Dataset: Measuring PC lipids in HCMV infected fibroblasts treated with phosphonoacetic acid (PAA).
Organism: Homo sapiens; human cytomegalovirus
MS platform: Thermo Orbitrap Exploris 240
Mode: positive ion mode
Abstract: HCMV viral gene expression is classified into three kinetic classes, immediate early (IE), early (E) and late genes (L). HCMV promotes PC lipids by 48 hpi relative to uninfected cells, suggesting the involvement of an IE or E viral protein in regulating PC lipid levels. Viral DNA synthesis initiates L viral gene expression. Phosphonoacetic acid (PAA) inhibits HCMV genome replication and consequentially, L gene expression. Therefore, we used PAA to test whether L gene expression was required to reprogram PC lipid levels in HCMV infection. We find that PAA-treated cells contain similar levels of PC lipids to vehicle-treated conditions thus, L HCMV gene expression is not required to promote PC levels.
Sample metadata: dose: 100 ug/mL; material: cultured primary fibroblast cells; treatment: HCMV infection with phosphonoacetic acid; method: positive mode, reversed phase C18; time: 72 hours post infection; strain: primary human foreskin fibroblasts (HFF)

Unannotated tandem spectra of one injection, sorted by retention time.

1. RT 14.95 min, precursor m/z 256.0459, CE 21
256.046/1.000,
194.009/0.643,
125.107/0.072

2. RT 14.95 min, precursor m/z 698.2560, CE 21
698.257/1.000,
582.651/0.167,
472.721/0.155,
369.121/0.300,
225.043/0.216,
221.084/0.263,
199.021/0.157,
102.128/0.306,
83.026/0.146,
76.007/0.147

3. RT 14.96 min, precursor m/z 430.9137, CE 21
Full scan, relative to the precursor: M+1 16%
430.916/0.147,
262.901/0.031,
200.064/0.029,
158.964/1.000,
83.879/0.029,
64.978/0.087,
61.048/0.025,
60.081/0.093,
57.899/0.036

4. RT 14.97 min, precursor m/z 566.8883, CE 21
430.915/0.643,
328.341/0.574,
327.337/0.550,
311.313/0.532,
310.331/0.465,
310.310/0.897,
300.308/0.388,
283.283/0.628,
282.298/0.509,
282.280/0.641,
281.294/0.322,
189.021/0.275,
158.964/1.000,
97.874/0.293,
92.044/0.250,
69.964/0.278

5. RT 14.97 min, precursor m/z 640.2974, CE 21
452.934/0.140,
218.164/0.140,
190.098/0.121,
181.117/0.143,
102.128/1.000

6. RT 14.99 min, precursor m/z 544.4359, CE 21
492.125/0.514,
227.084/0.532,
158.964/1.000,
145.045/0.557,
64.978/0.569,
60.976/0.536

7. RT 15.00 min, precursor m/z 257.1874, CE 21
257.188/1.000,
196.005/0.017,
195.012/0.035,
179.800/0.010,
153.925/0.009,
101.074/0.011,
64.953/0.012

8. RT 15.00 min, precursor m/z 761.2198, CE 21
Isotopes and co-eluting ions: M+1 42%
761.221/1.000,
467.521/0.101,
360.029/0.086,
300.066/0.111,
299.063/0.125,
278.086/0.094,
202.089/0.194,
202.066/0.148,
186.008/0.087,
184.073/0.625,
158.964/0.090,
126.948/0.111,
125.959/0.098,
86.986/0.093,
80.948/0.148

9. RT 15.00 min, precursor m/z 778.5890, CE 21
587.132/0.195,
174.791/0.186,
116.143/0.848,
116.107/1.000

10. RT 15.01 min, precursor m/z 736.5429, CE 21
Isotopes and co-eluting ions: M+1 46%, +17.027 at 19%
736.542/1.000,
663.454/0.117,
624.910/0.024,
607.390/0.101,
551.327/0.103,
495.267/0.042,
362.992/0.025,
261.718/0.027,
104.006/0.023,
98.079/0.023

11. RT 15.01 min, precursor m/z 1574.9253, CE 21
1574.924/1.000,
961.566/0.059,
430.089/0.078,
429.089/0.195,
359.028/0.128,
357.069/0.094,
356.071/0.111,
355.070/0.405,
341.017/0.073,
299.062/0.193,
285.009/0.077,
282.051/0.068,
281.051/0.122,
240.728/0.058,
239.094/0.130,
225.043/0.136,
222.087/0.056,
221.085/0.343

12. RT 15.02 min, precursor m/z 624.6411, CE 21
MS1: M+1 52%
569.320/0.158,
513.256/0.203,
398.190/0.129,
299.305/0.145,
264.936/0.168,
221.083/0.167,
187.987/0.126,
128.862/0.132,
89.116/0.217,
88.112/1.000

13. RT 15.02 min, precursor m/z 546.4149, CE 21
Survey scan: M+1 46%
394.026/0.328,
365.079/0.342,
357.254/0.368,
276.118/0.347,
217.963/0.337,
195.146/0.284,
165.821/0.334,
156.138/1.000,
80.948/0.424

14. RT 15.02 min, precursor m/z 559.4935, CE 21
517.448/1.000,
475.397/0.482,
194.870/0.289

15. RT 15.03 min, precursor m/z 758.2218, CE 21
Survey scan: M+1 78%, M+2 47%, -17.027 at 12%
758.221/1.000,
503.106/0.096,
446.902/0.026,
429.088/0.142,
415.037/0.123,
359.029/0.112,
355.069/0.145,
345.930/0.027,
341.019/0.092,
299.062/0.325,
281.051/0.107,
274.725/0.026,
239.095/0.056,
225.043/0.050,
221.084/0.032,
207.972/0.030,
149.045/0.086,
147.052/0.028

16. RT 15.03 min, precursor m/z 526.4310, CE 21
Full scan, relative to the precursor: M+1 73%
526.431/1.000,
522.321/0.291,
492.538/0.194,
358.214/0.203,
327.202/0.347,
205.000/0.200,
133.086/0.603,
89.060/0.477,
72.881/0.197

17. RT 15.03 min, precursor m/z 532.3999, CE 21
222.652/0.223,
154.519/0.255,
142.123/1.000,
124.697/0.210,
101.780/0.222,
91.399/0.208,
71.546/0.221

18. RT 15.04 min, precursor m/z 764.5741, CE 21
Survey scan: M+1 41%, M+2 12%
764.574/0.372,
102.128/1.000

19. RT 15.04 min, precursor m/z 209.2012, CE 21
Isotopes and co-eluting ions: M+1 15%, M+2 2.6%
209.201/1.000,
167.034/0.007,
149.023/0.040

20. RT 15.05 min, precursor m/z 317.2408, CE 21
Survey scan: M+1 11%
286.171/0.127,
115.038/0.081,
102.128/1.000

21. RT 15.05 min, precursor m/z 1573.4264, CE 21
1573.424/1.000,
1125.497/0.234,
654.118/0.249,
571.777/0.224,
540.624/0.247,
381.115/0.270,
355.070/0.412,
259.502/0.209,
221.085/0.319

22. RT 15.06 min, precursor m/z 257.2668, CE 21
257.267/1.000,
196.006/0.017,
195.013/0.030,
162.181/0.009,
141.890/0.008,
110.059/0.008

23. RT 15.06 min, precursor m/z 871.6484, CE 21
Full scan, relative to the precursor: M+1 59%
809.540/0.093,
742.263/0.104,
659.519/0.093,
618.292/0.088,
547.783/0.113,
301.095/0.089,
245.235/0.109,
209.201/1.000,
168.179/0.091,
128.094/0.108

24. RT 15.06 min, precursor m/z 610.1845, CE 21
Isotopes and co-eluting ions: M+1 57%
610.185/1.000,
537.533/0.144,
375.444/0.130,
355.069/0.951,
282.315/0.131,
281.050/0.178,
221.085/0.173,
217.997/0.109,
183.918/0.168,
120.863/0.101,
64.978/0.182

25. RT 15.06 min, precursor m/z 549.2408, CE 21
350.681/0.179,
221.840/0.170,
203.085/1.000,
132.093/0.163,
82.994/0.155,
64.977/0.230

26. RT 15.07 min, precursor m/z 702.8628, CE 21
628.996/0.536,
484.867/0.486,
430.915/1.000,
384.870/0.565,
284.017/0.513,
265.123/0.497,
179.184/0.530,
158.964/0.980,
102.984/0.447

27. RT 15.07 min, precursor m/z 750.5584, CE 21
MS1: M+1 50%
750.558/0.546,
88.112/1.000

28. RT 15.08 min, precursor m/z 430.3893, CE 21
430.390/0.135,
361.026/0.047,
180.007/0.040,
158.964/1.000,
107.132/0.040,
94.935/0.053,
83.972/0.047,
64.977/0.192,
60.081/0.134,
50.896/0.040

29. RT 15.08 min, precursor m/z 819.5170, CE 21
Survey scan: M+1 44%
738.602/0.859,
728.546/0.895,
637.104/0.970,
605.435/0.908,
412.045/0.887,
216.806/0.898,
195.770/0.903,
156.175/1.000,
116.007/0.859,
110.088/0.840

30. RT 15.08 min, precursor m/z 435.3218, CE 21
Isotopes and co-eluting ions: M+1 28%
425.893/0.818,
282.035/0.817,
228.752/1.000,
164.920/0.937,
87.991/0.867

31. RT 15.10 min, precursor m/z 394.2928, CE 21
377.326/0.320,
326.669/0.300,
257.192/0.295,
209.117/1.000,
154.074/0.261,
151.029/0.594,
150.950/0.322,
150.040/0.278,
150.027/0.326,
149.024/0.355,
134.902/0.318,
120.138/0.285

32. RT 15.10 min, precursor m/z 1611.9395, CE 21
1611.939/1.000,
1333.898/0.047,
1105.696/0.051,
1105.298/0.045,
909.548/0.045,
430.088/0.055,
429.089/0.118,
360.030/0.055,
359.029/0.095,
357.070/0.057,
356.070/0.123,
355.070/0.355,
341.017/0.085,
299.062/0.221,
281.052/0.104,
239.095/0.085,
225.043/0.142,
221.085/0.258

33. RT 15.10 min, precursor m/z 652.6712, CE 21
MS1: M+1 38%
650.345/0.185,
624.888/0.179,
212.763/0.168,
183.802/0.201,
180.058/0.198,
130.889/0.169,
94.030/0.178,
88.112/1.000

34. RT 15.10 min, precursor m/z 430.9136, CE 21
430.914/0.153,
353.344/0.027,
335.975/0.032,
158.964/1.000,
104.984/0.032,
98.984/0.031,
76.086/0.029,
64.978/0.083,
60.081/0.089,
51.934/0.026

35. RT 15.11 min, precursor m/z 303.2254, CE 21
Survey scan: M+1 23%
238.991/0.069,
102.128/1.000,
88.112/0.190,
80.097/0.088

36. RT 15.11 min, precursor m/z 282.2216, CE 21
282.222/1.000,
223.765/0.039,
202.065/0.055,
138.024/0.035,
58.983/0.044

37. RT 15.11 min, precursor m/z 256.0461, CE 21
256.046/1.000,
194.009/0.604,
125.107/0.089

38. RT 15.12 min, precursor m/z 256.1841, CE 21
256.184/1.000,
194.009/0.045,
125.107/0.007

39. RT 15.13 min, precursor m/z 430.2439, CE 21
430.243/0.577,
158.964/1.000,
68.003/0.046,
67.029/0.045,
64.977/0.172,
60.081/0.105

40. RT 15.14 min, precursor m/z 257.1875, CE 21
257.188/1.000,
196.005/0.009,
195.013/0.031,
151.138/0.010,
147.879/0.011,
82.074/0.009

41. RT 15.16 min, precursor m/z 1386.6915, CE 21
969.593/1.000,
792.290/0.822,
646.514/0.934,
232.878/0.813

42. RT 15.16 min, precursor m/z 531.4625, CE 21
459.476/0.490,
372.809/0.557,
307.774/0.571,
239.909/0.536,
211.214/0.479,
162.855/0.491,
142.123/1.000,
81.920/0.409

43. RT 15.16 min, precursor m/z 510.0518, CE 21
478.248/0.816,
194.108/0.984,
165.129/1.000,
147.991/0.920,
105.048/0.875,
80.967/0.811,
79.949/0.773

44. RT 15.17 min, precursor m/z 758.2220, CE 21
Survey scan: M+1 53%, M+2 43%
758.221/1.000,
608.487/0.035,
579.104/0.032,
542.311/0.031,
503.109/0.167,
429.089/0.179,
415.038/0.115,
359.029/0.125,
355.070/0.110,
341.016/0.072,
299.061/0.331,
281.051/0.162,
239.095/0.069,
226.008/0.038,
225.043/0.072,
225.025/0.033,
221.085/0.064,
149.045/0.063

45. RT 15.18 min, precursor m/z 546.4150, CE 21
451.786/0.443,
315.786/0.429,
298.793/0.425,
228.940/0.478,
198.858/0.468,
174.792/0.439,
156.138/1.000

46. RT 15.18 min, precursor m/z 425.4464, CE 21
409.318/0.588,
312.100/0.577,
291.868/0.511,
256.287/0.604,
174.176/0.544,
158.964/1.000,
131.013/0.540,
59.060/0.559

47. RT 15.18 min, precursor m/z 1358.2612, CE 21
1014.524/0.819,
995.058/1.000,
540.647/0.802,
327.826/0.801,
295.771/0.802,
265.074/0.812,
241.011/0.764,
174.984/0.775

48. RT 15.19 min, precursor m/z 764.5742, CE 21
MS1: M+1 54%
764.574/0.372,
102.128/1.000

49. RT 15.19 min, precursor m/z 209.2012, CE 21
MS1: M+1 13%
209.201/1.000,
167.034/0.008,
149.023/0.043

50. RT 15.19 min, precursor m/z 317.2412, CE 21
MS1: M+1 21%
299.159/0.085,
141.092/0.116,
102.128/1.000,
85.969/0.083,
61.921/0.091

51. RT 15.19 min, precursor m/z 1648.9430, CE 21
1648.945/1.000,
1147.370/0.076,
848.943/0.082,
431.089/0.080,
430.090/0.132,
429.089/0.193,
417.037/0.071,
359.029/0.090,
357.067/0.093,
356.071/0.068,
355.069/0.580,
341.017/0.135,
300.064/0.091,
299.061/0.201,
295.104/0.093,
285.010/0.075,
281.051/0.203,
239.094/0.125

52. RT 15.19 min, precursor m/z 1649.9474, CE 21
1649.943/1.000,
1001.994/0.081,
756.564/0.072,
496.366/0.071,
360.030/0.081,
359.029/0.117,
357.067/0.100,
356.068/0.119,
355.070/0.364,
341.017/0.085,
299.062/0.214,
295.104/0.071,
255.127/0.084,
239.095/0.086,
225.043/0.211,
221.084/0.190,
176.764/0.077,
167.055/0.083

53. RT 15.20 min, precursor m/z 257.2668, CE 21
257.267/1.000,
203.100/0.008,
196.005/0.013,
195.012/0.030,
187.236/0.008,
174.123/0.008,
165.940/0.009,
97.117/0.009,
91.110/0.010,
65.963/0.009,
64.086/0.009,
60.056/0.008,
52.015/0.008

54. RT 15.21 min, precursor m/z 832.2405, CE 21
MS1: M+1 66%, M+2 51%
832.237/1.000,
817.300/0.067,
672.201/0.070,
603.508/0.068,
415.033/0.076,
400.986/0.063,
355.070/0.517,
343.340/0.068,
341.017/0.070,
299.062/0.119,
281.050/0.116,
278.702/0.064,
221.084/0.106,
170.190/0.139,
162.853/0.070

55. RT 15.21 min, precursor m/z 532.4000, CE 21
490.417/0.312,
364.303/0.213,
261.984/0.205,
142.123/1.000,
100.921/0.254,
95.090/0.207,
57.995/0.220

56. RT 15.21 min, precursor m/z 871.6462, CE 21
651.652/0.149,
624.892/0.161,
404.855/0.131,
294.903/0.132,
224.132/0.126,
209.201/1.000

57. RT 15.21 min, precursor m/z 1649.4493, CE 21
1649.446/1.000,
1465.008/0.108,
564.001/0.091,
468.278/0.107,
443.014/0.099,
429.088/0.165,
356.070/0.125,
355.069/0.469,
331.702/0.087,
299.061/0.211,
285.010/0.109,
281.052/0.098,
233.770/0.080

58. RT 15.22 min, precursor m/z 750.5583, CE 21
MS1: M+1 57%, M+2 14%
750.558/0.580,
88.112/1.000

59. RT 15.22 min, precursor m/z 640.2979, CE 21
581.386/0.210,
510.020/0.180,
468.769/0.200,
403.401/0.190,
300.311/0.222,
267.120/0.196,
253.725/0.204,
218.249/0.210,
202.066/0.375,
154.977/0.168,
144.970/0.178,
103.131/0.255,
102.128/1.000,
70.062/0.202

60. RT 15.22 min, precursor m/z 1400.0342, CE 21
1397.937/0.801,
781.717/1.000,
513.375/0.718

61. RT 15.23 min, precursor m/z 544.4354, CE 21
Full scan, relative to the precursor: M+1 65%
522.132/0.803,
347.749/0.717,
329.776/0.771,
227.083/1.000,
224.020/0.942,
200.945/0.749,
115.849/0.847,
88.112/0.727

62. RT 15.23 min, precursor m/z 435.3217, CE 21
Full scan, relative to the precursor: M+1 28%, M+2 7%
435.325/1.000,
391.724/0.323,
357.991/0.345,
295.765/0.347,
246.794/0.384,
199.032/0.326,
186.834/0.348,
140.008/0.351,
127.081/0.343,
88.113/0.333

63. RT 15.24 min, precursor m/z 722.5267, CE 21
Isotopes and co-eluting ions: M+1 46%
722.527/1.000,
663.452/0.333,
607.390/0.258,
561.112/0.024,
551.330/0.176,
495.265/0.066,
418.231/0.021,
344.116/0.024,
261.143/0.022,
260.167/0.023,
253.255/0.023,
233.985/0.022,
230.845/0.021,
212.199/0.021,
181.056/0.026,
175.932/0.022,
130.147/0.022,
75.881/0.022

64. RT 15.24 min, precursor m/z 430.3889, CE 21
430.390/0.052,
181.865/0.036,
158.964/1.000,
64.977/0.161,
60.081/0.157

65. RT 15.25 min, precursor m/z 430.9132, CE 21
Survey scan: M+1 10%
430.915/0.169,
311.295/0.042,
228.816/0.029,
203.941/0.034,
158.964/1.000,
90.035/0.033,
64.977/0.098,
60.081/0.074,
51.007/0.028

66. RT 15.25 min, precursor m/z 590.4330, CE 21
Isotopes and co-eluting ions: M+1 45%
590.429/0.298,
418.434/0.153,
364.031/0.124,
360.143/0.126,
338.781/0.121,
270.199/0.138,
126.088/0.122,
103.975/0.127,
102.128/1.000,
94.985/0.138,
64.977/0.179,
63.934/0.117

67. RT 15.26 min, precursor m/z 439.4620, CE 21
358.206/0.854,
305.979/0.972,
298.351/0.839,
250.884/0.820,
210.941/1.000,
136.994/0.929

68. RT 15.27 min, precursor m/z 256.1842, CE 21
256.184/1.000,
194.009/0.043,
125.107/0.006

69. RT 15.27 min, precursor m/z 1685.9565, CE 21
1685.958/1.000,
1198.005/0.058,
1052.377/0.058,
912.627/0.060,
501.369/0.058,
430.089/0.084,
429.089/0.177,
400.871/0.058,
359.028/0.121,
356.071/0.061,
355.070/0.337,
341.018/0.096,
300.063/0.087,
299.061/0.140,
295.102/0.082,
281.052/0.103,
239.096/0.091,
237.225/0.065

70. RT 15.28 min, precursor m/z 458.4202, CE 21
280.159/0.820,
264.029/0.825,
94.929/0.741,
88.112/1.000,
53.955/0.730,
53.934/0.787

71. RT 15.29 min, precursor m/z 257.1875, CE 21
257.188/1.000,
201.071/0.009,
196.005/0.015,
195.012/0.039,
129.102/0.009,
54.067/0.008

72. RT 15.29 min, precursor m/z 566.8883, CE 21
438.340/0.293,
430.912/0.289,
328.341/0.627,
327.338/0.341,
311.314/0.677,
310.331/0.437,
310.310/0.556,
309.327/0.333,
300.309/0.434,
299.306/0.376,
283.283/0.425,
282.298/0.495,
282.279/0.564,
279.255/0.259,
255.810/0.311,
158.964/1.000,
130.995/0.287

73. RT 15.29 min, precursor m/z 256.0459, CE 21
256.046/1.000,
194.009/0.601,
125.107/0.085

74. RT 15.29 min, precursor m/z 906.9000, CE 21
557.257/0.393,
429.088/0.593,
355.069/1.000,
260.008/0.293,
239.096/0.615
